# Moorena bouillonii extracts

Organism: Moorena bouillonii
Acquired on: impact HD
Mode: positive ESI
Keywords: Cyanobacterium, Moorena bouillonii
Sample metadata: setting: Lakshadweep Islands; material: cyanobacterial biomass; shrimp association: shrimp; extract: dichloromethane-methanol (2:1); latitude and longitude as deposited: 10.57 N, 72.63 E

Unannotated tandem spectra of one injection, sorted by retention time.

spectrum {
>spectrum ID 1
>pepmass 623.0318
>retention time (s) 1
mass	Rel. Int.
331.944	11
393.963	20
413.971	13
415.967	12
455.983	18
475.990	21
477.986	36
540.004	88
558.015	29
623.032	100
}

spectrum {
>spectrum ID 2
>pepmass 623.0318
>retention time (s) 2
mass	Rel. Int.
331.944	12
393.963	22
413.971	16
415.966	13
455.982	21
475.990	22
477.985	40
540.004	100
558.016	32
623.032	100
}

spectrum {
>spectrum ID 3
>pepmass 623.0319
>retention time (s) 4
mass	Rel. Int.
331.944	10
393.963	19
413.970	12
415.966	11
455.983	17
475.990	19
477.985	31
540.004	85
558.015	29
623.032	100
}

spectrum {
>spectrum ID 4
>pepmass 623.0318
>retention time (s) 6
mass	Rel. Int.
331.944	12
393.963	21
413.970	15
415.966	13
455.983	20
475.990	22
477.986	37
540.004	92
558.015	30
623.032	100
}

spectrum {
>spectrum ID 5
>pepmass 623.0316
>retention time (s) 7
mass	Rel. Int.
331.944	11
393.964	21
413.971	13
415.966	14
455.982	18
475.989	20
477.985	34
540.004	89
558.015	30
623.032	100
}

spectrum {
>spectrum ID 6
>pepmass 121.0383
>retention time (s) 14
mass	Rel. Int.
77.006	44
79.022	36
91.023	21
92.028	4
95.020	18
102.017	4
103.025	92
104.030	6
105.016	16
105.041	100
}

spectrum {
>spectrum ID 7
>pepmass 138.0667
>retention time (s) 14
mass	Rel. Int.
77.006	30
91.024	60
93.040	16
94.011	6
95.019	18
103.025	100
104.029	13
105.016	12
119.009	6
121.038	57
}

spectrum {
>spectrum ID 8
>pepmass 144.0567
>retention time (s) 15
mass	Rel. Int.
90.016	9
91.024	35
103.026	8
115.027	92
116.032	16
117.030	52
127.028	12
128.026	12
142.040	22
144.056	100
}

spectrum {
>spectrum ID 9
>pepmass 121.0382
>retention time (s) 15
mass	Rel. Int.
77.006	27
79.022	36
91.024	6
95.020	14
103.025	79
104.031	5
105.017	11
105.041	100
106.045	5
}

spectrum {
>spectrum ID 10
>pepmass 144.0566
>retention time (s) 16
mass	Rel. Int.
91.023	27
103.025	13
115.027	70
116.033	10
117.032	49
118.037	8
127.029	11
128.025	11
142.042	16
144.056	100
}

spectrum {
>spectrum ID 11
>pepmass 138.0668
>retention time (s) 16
mass	Rel. Int.
77.006	37
91.024	49
93.040	20
95.018	19
102.019	6
103.025	100
105.016	17
110.007	8
119.008	10
121.038	42
}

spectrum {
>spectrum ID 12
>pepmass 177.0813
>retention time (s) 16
mass	Rel. Int.
103.027	18
105.042	32
115.026	59
117.030	53
130.041	40
132.019	83
132.056	96
140.025	23
142.041	53
160.053	100
}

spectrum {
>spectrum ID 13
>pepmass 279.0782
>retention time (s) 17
mass	Rel. Int.
92.019	26
108.016	58
122.045	11
124.061	100
125.063	6
155.989	46
186.013	30
204.025	55
213.096	22
279.078	13
}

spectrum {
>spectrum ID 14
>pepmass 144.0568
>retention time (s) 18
mass	Rel. Int.
91.024	28
103.023	16
113.032	29
115.026	46
116.031	11
117.031	36
127.027	14
128.026	12
142.041	11
144.056	100
}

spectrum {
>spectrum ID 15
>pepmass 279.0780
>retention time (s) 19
mass	Rel. Int.
92.019	26
108.016	62
122.045	9
124.061	100
125.063	6
155.989	39
186.014	23
204.026	45
213.096	19
279.078	9
}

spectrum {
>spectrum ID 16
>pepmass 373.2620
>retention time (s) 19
mass	Rel. Int.
100.082	21
105.041	11
114.100	100
115.105	6
121.038	4
140.083	4
144.055	3
169.100	4
246.155	4
373.259	3
}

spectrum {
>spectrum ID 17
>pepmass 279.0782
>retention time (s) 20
mass	Rel. Int.
92.019	25
105.041	69
108.016	74
111.993	16
124.061	100
155.988	55
186.014	30
204.024	45
213.096	23
277.003	17
}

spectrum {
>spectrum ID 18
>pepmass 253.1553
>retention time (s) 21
mass	Rel. Int.
79.022	7
103.026	7
105.041	100
106.045	6
149.084	4
253.155	34
}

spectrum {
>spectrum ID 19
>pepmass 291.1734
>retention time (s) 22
mass	Rel. Int.
79.023	3
103.025	6
105.041	99
106.045	7
187.103	17
188.105	3
291.173	100
}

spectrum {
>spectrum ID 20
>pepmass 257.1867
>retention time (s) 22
mass	Rel. Int.
79.022	4
83.028	4
103.025	6
105.041	100
106.044	5
153.116	10
187.103	27
257.186	99
}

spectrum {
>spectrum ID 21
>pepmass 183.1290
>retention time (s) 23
mass	Rel. Int.
72.047	100
72.904	5
97.938	11
113.936	20
116.943	5
118.914	5
130.943	5
157.951	4
176.959	4
}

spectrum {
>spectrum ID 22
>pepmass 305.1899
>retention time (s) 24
mass	Rel. Int.
103.026	2
105.041	54
106.044	5
110.056	4
201.121	9
202.124	2
305.189	100
}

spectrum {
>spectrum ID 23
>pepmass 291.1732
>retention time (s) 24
mass	Rel. Int.
91.023	4
103.026	6
105.041	100
106.046	11
172.091	9
187.103	14
291.173	69
}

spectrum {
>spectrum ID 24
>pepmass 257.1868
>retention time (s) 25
mass	Rel. Int.
83.029	5
91.023	5
103.025	13
105.041	100
106.045	10
153.115	10
187.103	21
227.064	4
229.116	6
257.186	91
}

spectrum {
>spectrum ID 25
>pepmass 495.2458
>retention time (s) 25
mass	Rel. Int.
83.018	5
131.024	3
149.060	5
164.085	100
165.088	12
204.084	95
205.087	13
230.102	3
286.131	29
287.135	5
}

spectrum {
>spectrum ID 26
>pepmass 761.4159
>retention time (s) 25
mass	Rel. Int.
148.089	100
149.092	12
247.165	7
275.161	6
354.161	5
372.174	5
469.229	5
487.239	38
488.244	12
761.415	10
}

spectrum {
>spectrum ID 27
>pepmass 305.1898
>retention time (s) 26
mass	Rel. Int.
103.026	4
105.041	56
106.044	6
110.057	2
201.120	10
214.127	2
305.190	100
}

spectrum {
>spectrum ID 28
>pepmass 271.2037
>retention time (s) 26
mass	Rel. Int.
97.045	4
105.041	49
106.045	4
158.096	4
167.134	11
168.136	2
201.120	20
202.123	2
269.186	3
271.203	100
}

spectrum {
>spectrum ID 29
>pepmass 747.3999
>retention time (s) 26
mass	Rel. Int.
134.072	64
224.112	20
233.147	21
250.093	19
261.145	20
332.185	24
354.160	20
372.170	20
487.238	100
488.243	33
}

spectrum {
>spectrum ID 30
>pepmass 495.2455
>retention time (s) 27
mass	Rel. Int.
83.018	4
131.024	16
149.059	5
156.079	8
164.085	100
165.088	12
204.084	79
205.087	11
286.131	33
287.134	7
}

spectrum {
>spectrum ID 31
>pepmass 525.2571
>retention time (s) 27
mass	Rel. Int.
83.017	6
133.040	5
161.038	3
179.050	6
204.084	100
205.087	14
230.101	4
286.131	47
287.134	9
}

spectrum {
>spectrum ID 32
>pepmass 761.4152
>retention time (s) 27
mass	Rel. Int.
88.045	4
148.089	100
149.092	11
224.112	5
247.165	5
275.163	6
354.163	5
487.240	32
488.243	11
761.413	8
}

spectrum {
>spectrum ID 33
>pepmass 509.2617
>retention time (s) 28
mass	Rel. Int.
83.017	5
163.078	5
178.102	100
179.105	14
204.084	88
205.087	11
286.131	30
287.135	6
}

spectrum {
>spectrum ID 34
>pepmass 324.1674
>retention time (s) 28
mass	Rel. Int.
95.055	15
99.051	15
123.053	22
140.082	54
172.112	34
242.159	100
243.164	8
264.144	22
275.100	9
324.169	24
}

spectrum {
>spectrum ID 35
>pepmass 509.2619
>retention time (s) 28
mass	Rel. Int.
83.017	5
131.024	7
163.077	4
178.102	100
179.106	12
204.084	80
205.087	12
286.131	30
287.134	6
}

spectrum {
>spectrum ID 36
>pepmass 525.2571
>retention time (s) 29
mass	Rel. Int.
83.017	5
131.024	14
133.040	5
156.079	6
161.038	4
179.050	5
204.084	100
205.087	14
286.131	66
287.135	12
}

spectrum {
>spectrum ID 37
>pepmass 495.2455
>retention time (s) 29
mass	Rel. Int.
103.025	4
131.024	35
149.060	5
156.079	16
164.085	100
165.089	13
204.084	55
205.087	7
286.131	39
287.134	9
}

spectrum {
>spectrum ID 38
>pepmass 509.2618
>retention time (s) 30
mass	Rel. Int.
83.017	4
131.024	25
156.079	12
163.077	6
178.102	100
179.106	13
204.084	63
205.087	8
286.131	38
287.135	9
}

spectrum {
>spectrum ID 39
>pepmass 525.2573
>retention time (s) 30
mass	Rel. Int.
131.024	55
132.028	6
133.040	7
156.079	25
161.038	5
179.050	6
204.084	57
205.087	8
286.131	100
287.135	19
}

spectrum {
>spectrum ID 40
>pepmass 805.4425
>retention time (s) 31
mass	Rel. Int.
178.102	100
179.105	11
224.112	3
319.193	3
354.163	4
372.171	3
390.229	4
487.240	29
488.242	8
805.440	8
}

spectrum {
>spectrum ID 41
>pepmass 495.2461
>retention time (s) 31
mass	Rel. Int.
105.042	6
131.023	37
149.060	6
156.080	21
164.086	100
165.087	9
204.084	46
205.086	11
286.131	45
493.221	8
}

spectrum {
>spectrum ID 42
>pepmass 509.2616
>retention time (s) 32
mass	Rel. Int.
131.024	45
132.027	5
156.079	21
163.078	6
178.102	100
179.106	13
204.084	40
205.087	6
286.131	48
287.134	11
}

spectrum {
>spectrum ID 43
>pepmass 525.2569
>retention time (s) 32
mass	Rel. Int.
131.024	74
132.027	6
133.039	6
156.079	35
161.037	4
178.102	4
179.050	5
204.084	25
286.131	100
287.135	20
}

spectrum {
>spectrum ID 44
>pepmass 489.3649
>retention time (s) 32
mass	Rel. Int.
105.042	22
142.099	13
156.115	10
170.133	9
226.199	43
246.133	12
264.146	100
265.150	30
342.234	10
489.365	22
}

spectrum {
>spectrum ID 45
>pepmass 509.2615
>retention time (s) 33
mass	Rel. Int.
131.024	67
132.027	8
156.079	23
163.077	10
164.085	7
178.102	100
179.105	12
204.083	48
286.131	63
287.136	19
}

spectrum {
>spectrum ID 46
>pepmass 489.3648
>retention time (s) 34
mass	Rel. Int.
105.042	24
142.098	7
156.115	9
226.200	33
246.134	16
264.146	100
265.150	14
342.237	10
360.245	11
489.365	16
}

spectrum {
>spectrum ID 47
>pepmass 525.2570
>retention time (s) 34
mass	Rel. Int.
97.036	10
131.023	58
156.080	29
178.102	84
179.106	9
204.083	100
205.086	12
286.130	67
287.134	16
300.149	17
}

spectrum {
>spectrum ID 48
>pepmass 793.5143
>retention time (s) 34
mass	Rel. Int.
121.075	17
164.086	28
194.136	10
246.134	47
409.242	47
410.249	12
437.238	100
438.242	26
729.942	8
761.485	8
}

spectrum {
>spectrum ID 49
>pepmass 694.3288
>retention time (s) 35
mass	Rel. Int.
99.015	6
150.069	19
164.085	38
248.113	91
249.114	14
276.109	100
277.113	19
389.200	62
390.203	17
580.299	10
}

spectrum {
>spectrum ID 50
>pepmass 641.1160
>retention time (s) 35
mass	Rel. Int.
150.015	8
171.984	16
178.011	16
189.998	47
196.023	30
210.041	100
211.044	13
214.036	57
228.052	48
447.248	7
}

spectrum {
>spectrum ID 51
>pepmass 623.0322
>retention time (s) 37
mass	Rel. Int.
331.944	12
393.964	19
413.970	13
415.966	12
455.983	18
475.990	19
477.986	35
540.004	89
558.015	29
623.032	100
}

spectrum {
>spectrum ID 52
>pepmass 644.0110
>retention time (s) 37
mass	Rel. Int.
171.985	15
178.012	11
189.998	58
196.023	44
210.040	100
211.044	8
214.035	85
228.053	43
452.114	12
644.014	30
}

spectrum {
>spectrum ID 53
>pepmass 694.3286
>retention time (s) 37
mass	Rel. Int.
142.064	8
164.085	37
248.114	100
249.116	18
276.110	87
277.113	22
290.125	9
389.199	75
390.203	18
580.295	8
}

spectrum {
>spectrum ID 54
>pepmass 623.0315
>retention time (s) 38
mass	Rel. Int.
393.964	22
413.971	13
415.966	13
455.983	20
475.990	23
477.985	36
540.004	95
541.007	11
558.015	28
623.031	100
}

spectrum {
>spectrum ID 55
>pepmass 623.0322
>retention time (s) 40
mass	Rel. Int.
331.944	12
393.964	18
413.971	13
415.966	13
455.982	17
475.990	20
477.986	34
540.004	86
558.015	29
623.032	100
}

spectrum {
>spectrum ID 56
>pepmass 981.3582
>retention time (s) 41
mass	Rel. Int.
114.100	100
115.104	5
210.041	9
214.036	3
228.054	5
718.315	3
945.379	21
946.379	10
947.380	9
981.359	28
}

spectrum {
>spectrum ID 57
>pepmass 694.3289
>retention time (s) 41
mass	Rel. Int.
164.085	36
232.081	100
233.084	15
248.113	16
276.110	28
302.143	5
375.183	6
389.197	7
463.229	10
566.286	9
}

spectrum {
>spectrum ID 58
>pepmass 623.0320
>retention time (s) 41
mass	Rel. Int.
331.944	13
393.963	24
413.970	15
415.967	15
455.983	20
475.989	23
477.985	40
540.004	98
558.015	33
623.032	100
}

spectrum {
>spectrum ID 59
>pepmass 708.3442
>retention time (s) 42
mass	Rel. Int.
99.015	14
150.068	47
164.085	15
248.113	41
249.118	8
276.110	100
277.113	19
278.124	9
389.200	53
390.204	13
}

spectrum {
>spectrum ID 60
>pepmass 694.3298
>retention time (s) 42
mass	Rel. Int.
134.071	9
188.088	5
232.081	100
233.084	14
308.117	4
461.217	11
}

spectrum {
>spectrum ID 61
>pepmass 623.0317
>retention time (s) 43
mass	Rel. Int.
331.944	11
393.963	21
413.971	13
415.966	13
455.983	18
475.990	21
477.986	34
540.004	89
558.014	28
623.031	100
}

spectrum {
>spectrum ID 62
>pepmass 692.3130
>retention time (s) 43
mass	Rel. Int.
134.071	10
188.088	6
232.081	100
233.084	15
308.117	4
461.217	11
462.220	4
}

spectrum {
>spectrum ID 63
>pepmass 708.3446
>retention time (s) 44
mass	Rel. Int.
142.062	4
150.068	8
164.085	27
248.113	85
249.117	15
276.110	100
277.113	17
389.200	71
390.202	17
580.299	9
}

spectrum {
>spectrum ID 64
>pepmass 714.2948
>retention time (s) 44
mass	Rel. Int.
164.085	2
248.112	4
249.116	3
276.110	3
277.113	3
278.118	2
389.200	2
390.201	2
391.206	2
714.295	100
}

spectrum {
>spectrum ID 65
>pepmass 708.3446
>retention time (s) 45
mass	Rel. Int.
142.062	6
150.068	6
164.085	33
248.113	96
249.117	17
276.110	100
277.114	16
389.200	69
390.203	18
580.300	10
}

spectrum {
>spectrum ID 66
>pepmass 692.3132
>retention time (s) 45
mass	Rel. Int.
134.071	9
188.087	6
232.081	100
233.084	13
308.118	3
461.217	11
462.221	3
}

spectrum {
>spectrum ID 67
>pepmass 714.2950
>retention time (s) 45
mass	Rel. Int.
164.086	3
248.112	5
249.116	5
276.109	6
277.113	5
278.117	2
389.201	2
390.205	3
391.208	2
714.295	100
}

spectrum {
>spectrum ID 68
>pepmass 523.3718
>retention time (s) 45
mass	Rel. Int.
113.032	6
126.066	3
132.078	2
144.078	13
280.211	2
410.284	39
411.286	10
412.288	2
491.343	3
523.371	100
}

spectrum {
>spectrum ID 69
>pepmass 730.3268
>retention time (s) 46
mass	Rel. Int.
164.084	2
298.096	1
424.166	2
455.204	2
510.201	1
622.027	2
646.305	24
647.305	9
648.302	2
730.328	100
}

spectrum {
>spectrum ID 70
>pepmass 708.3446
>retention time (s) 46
mass	Rel. Int.
142.062	5
164.085	37
248.113	100
249.117	14
276.110	93
277.113	16
320.133	5
389.200	70
390.203	17
580.300	9
}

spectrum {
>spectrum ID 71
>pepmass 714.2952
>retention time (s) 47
mass	Rel. Int.
164.086	7
248.113	12
249.117	7
276.109	7
277.115	7
278.118	3
389.201	4
390.200	6
391.206	3
714.296	100
}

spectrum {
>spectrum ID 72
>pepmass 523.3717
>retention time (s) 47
mass	Rel. Int.
113.032	11
126.065	4
132.076	5
144.079	14
396.265	4
410.284	43
411.286	14
473.331	4
491.344	8
523.372	100
}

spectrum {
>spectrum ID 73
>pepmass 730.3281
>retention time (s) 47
mass	Rel. Int.
311.074	2
424.163	5
455.210	3
510.224	2
525.230	2
646.304	15
647.309	7
648.296	3
730.327	100
}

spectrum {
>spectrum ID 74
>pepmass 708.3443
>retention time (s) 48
mass	Rel. Int.
142.062	6
164.085	38
248.113	100
249.116	18
276.110	91
277.113	17
290.126	5
389.200	59
390.203	14
580.302	7
}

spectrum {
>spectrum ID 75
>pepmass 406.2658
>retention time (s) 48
mass	Rel. Int.
120.075	39
320.247	18
356.226	94
357.231	25
358.224	32
370.243	33
374.237	100
375.239	27
376.235	28
388.253	56
}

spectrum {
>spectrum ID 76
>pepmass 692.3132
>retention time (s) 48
mass	Rel. Int.
134.071	8
164.084	18
188.087	11
232.081	100
233.083	17
276.110	5
290.125	9
461.217	7
602.021	6
622.032	5
}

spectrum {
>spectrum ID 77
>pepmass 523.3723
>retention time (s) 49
mass	Rel. Int.
113.032	13
126.067	4
144.078	18
396.268	6
410.283	33
411.288	12
491.343	5
505.363	3
523.371	100
}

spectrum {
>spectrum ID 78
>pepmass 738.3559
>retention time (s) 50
mass	Rel. Int.
99.015	22
164.085	100
165.089	12
262.130	13
290.126	93
291.130	18
403.215	27
404.219	7
}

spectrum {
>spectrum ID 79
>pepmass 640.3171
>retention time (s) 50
mass	Rel. Int.
114.064	53
142.062	100
164.086	16
190.000	12
196.023	9
210.039	16
220.079	7
228.048	14
333.176	8
602.018	11
}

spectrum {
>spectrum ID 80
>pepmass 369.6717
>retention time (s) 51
mass	Rel. Int.
86.065	7
99.015	75
114.064	100
115.067	6
135.055	12
142.062	41
164.085	99
165.089	12
192.082	27
336.128	11
}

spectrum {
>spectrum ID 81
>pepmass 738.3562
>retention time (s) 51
mass	Rel. Int.
99.014	22
164.085	100
165.088	11
262.130	12
290.126	82
291.130	15
403.216	23
404.219	7
}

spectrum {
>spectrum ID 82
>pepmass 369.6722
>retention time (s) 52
mass	Rel. Int.
86.066	5
99.015	61
114.064	89
135.056	10
142.062	32
164.085	100
165.088	14
192.082	22
290.126	5
336.129	7
}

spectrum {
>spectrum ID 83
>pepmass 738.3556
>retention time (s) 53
mass	Rel. Int.
99.015	19
164.085	100
165.089	12
262.129	12
290.127	85
291.130	16
403.216	27
404.220	6
}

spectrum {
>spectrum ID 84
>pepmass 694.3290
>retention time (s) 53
mass	Rel. Int.
99.014	22
164.085	100
165.088	14
232.080	5
248.115	5
262.130	7
290.126	80
291.130	13
389.198	8
580.298	6
}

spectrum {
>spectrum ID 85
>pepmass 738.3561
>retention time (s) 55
mass	Rel. Int.
99.014	19
164.085	100
165.089	14
262.129	15
290.126	96
291.129	15
403.216	24
404.220	7
}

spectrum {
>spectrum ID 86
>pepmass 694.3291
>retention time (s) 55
mass	Rel. Int.
99.014	22
164.085	100
165.088	9
262.128	9
276.112	6
290.126	74
291.128	14
389.198	6
580.297	4
}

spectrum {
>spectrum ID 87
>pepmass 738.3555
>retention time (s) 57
mass	Rel. Int.
99.015	27
164.085	99
246.098	18
262.128	12
278.123	22
290.126	100
291.128	17
306.124	24
403.215	37
419.212	33
}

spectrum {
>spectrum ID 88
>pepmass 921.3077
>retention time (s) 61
mass	Rel. Int.
124.085	7
234.092	5
417.134	8
725.183	10
796.258	10
893.312	100
894.315	48
895.314	28
896.315	10
921.307	99
}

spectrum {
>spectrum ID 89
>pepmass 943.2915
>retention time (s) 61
mass	Rel. Int.
480.123	4
481.123	3
894.311	1
895.318	1
915.300	1
922.310	2
923.305	2
943.289	100
}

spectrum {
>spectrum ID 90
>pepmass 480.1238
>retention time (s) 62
mass	Rel. Int.
276.069	2
285.077	4
396.069	2
418.102	12
457.117	5
466.127	62
466.322	3
467.127	26
468.123	5
480.124	100
}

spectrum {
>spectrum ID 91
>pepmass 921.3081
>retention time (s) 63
mass	Rel. Int.
234.090	7
417.137	10
477.171	9
725.190	10
796.256	9
893.312	100
894.315	55
895.313	34
896.317	12
921.307	91
}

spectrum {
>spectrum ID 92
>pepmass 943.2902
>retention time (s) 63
mass	Rel. Int.
480.127	5
481.130	2
915.285	1
923.298	1
925.315	1
943.289	100
}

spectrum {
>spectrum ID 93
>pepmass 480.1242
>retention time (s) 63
mass	Rel. Int.
285.079	4
294.080	4
382.062	6
402.077	4
418.098	8
457.123	6
466.128	67
467.125	21
468.126	5
480.123	100
}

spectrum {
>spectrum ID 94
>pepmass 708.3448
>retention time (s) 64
mass	Rel. Int.
99.015	20
164.085	100
165.088	11
262.130	10
290.126	75
291.130	15
389.199	3
403.216	14
404.219	3
}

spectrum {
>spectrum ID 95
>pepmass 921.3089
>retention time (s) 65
mass	Rel. Int.
124.086	6
417.137	7
725.183	7
796.259	12
824.254	6
893.312	100
894.319	47
895.316	30
896.312	9
921.309	89
}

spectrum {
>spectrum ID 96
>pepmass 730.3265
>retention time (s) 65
mass	Rel. Int.
164.084	1
310.070	1
312.110	6
313.112	1
342.114	1
410.147	1
441.188	4
442.189	1
510.210	1
730.327	100
}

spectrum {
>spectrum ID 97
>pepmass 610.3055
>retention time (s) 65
mass	Rel. Int.
114.064	73
142.061	94
143.066	7
164.086	100
165.088	12
184.023	10
190.000	7
198.041	11
263.161	14
306.119	9
}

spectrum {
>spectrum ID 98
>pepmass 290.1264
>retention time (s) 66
mass	Rel. Int.
99.015	54
121.038	6
132.054	4
149.060	11
164.085	100
165.087	12
}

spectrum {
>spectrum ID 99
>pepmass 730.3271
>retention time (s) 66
mass	Rel. Int.
164.084	1
277.141	1
290.127	1
312.110	8
313.113	1
410.145	1
441.187	4
442.192	1
632.288	1
730.326	100
}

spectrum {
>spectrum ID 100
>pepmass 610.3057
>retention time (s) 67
mass	Rel. Int.
114.064	92
115.067	10
142.062	100
143.065	10
164.085	44
165.088	9
184.022	5
220.081	7
263.161	5
306.116	12
}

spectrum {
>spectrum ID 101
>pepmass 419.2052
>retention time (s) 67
mass	Rel. Int.
86.065	15
114.100	8
121.038	17
135.055	16
164.085	100
165.086	9
192.083	41
193.085	9
306.114	14
374.135	9
}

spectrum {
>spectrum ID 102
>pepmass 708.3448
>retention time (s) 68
mass	Rel. Int.
99.015	20
164.085	100
165.088	12
262.130	11
290.126	75
291.130	14
403.216	19
404.219	5
}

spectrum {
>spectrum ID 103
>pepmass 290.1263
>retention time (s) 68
mass	Rel. Int.
99.015	46
123.054	3
135.056	5
149.061	8
164.085	100
165.089	11
}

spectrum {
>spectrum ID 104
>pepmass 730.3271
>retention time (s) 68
mass	Rel. Int.
224.148	1
277.140	1
312.110	9
313.111	2
374.143	1
410.145	2
441.188	5
442.191	2
632.290	1
730.327	100
}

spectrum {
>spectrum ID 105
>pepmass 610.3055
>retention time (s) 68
mass	Rel. Int.
114.064	86
142.062	100
143.065	6
164.085	73
165.089	13
184.022	13
192.085	9
305.175	6
306.116	13
326.184	6
}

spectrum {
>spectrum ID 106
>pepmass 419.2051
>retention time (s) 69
mass	Rel. Int.
86.066	13
105.042	9
114.100	12
121.039	17
135.056	29
164.086	100
192.083	55
204.156	9
318.235	8
362.074	8
}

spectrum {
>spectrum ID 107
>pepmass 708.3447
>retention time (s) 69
mass	Rel. Int.
99.015	20
164.085	100
165.089	11
262.130	11
290.126	74
291.130	14
403.216	20
404.219	5
}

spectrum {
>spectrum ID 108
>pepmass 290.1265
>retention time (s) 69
mass	Rel. Int.
99.014	53
100.018	3
132.056	4
149.060	6
164.085	100
165.089	13
}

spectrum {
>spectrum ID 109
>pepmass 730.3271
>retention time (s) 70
mass	Rel. Int.
224.148	3
290.078	1
290.127	1
312.110	9
313.111	1
383.189	1
410.143	2
441.189	6
442.192	2
730.327	100
}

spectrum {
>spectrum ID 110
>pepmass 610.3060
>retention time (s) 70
mass	Rel. Int.
84.998	9
100.084	6
114.064	77
115.067	11
142.063	100
164.085	49
198.040	6
224.150	7
306.116	7
326.188	11
}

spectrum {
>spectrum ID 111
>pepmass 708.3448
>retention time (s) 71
mass	Rel. Int.
99.015	20
164.085	100
165.089	12
262.130	11
290.126	74
291.130	14
403.216	19
404.219	5
}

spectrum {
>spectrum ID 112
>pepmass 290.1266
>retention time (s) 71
mass	Rel. Int.
99.015	64
100.019	9
105.040	6
149.061	6
164.084	100
165.090	11
256.919	5
}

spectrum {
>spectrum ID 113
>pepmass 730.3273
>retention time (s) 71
mass	Rel. Int.
224.147	3
277.144	1
312.110	8
313.112	2
410.147	1
441.188	6
442.193	1
510.205	1
594.234	1
730.326	100
}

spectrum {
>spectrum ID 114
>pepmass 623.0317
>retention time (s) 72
mass	Rel. Int.
331.944	12
393.963	22
413.970	14
415.966	13
455.983	18
475.990	21
477.985	36
540.004	92
558.015	31
623.032	100
}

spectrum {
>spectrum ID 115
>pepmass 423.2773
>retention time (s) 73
mass	Rel. Int.
114.100	1
253.138	25
254.141	3
295.152	2
310.187	3
311.191	1
423.277	100
}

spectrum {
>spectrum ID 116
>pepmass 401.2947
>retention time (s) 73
mass	Rel. Int.
72.047	16
115.932	15
132.077	100
133.079	6
133.945	8
153.104	7
164.085	6
224.185	12
242.196	30
309.162	5
}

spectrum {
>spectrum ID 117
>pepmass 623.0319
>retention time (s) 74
mass	Rel. Int.
331.944	11
393.964	20
413.970	12
415.966	11
455.984	19
475.990	20
477.985	34
540.004	86
558.015	27
623.032	100
}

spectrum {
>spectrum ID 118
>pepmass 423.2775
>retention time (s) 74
mass	Rel. Int.
114.100	2
253.137	24
254.141	4
295.151	3
310.188	5
423.277	100
}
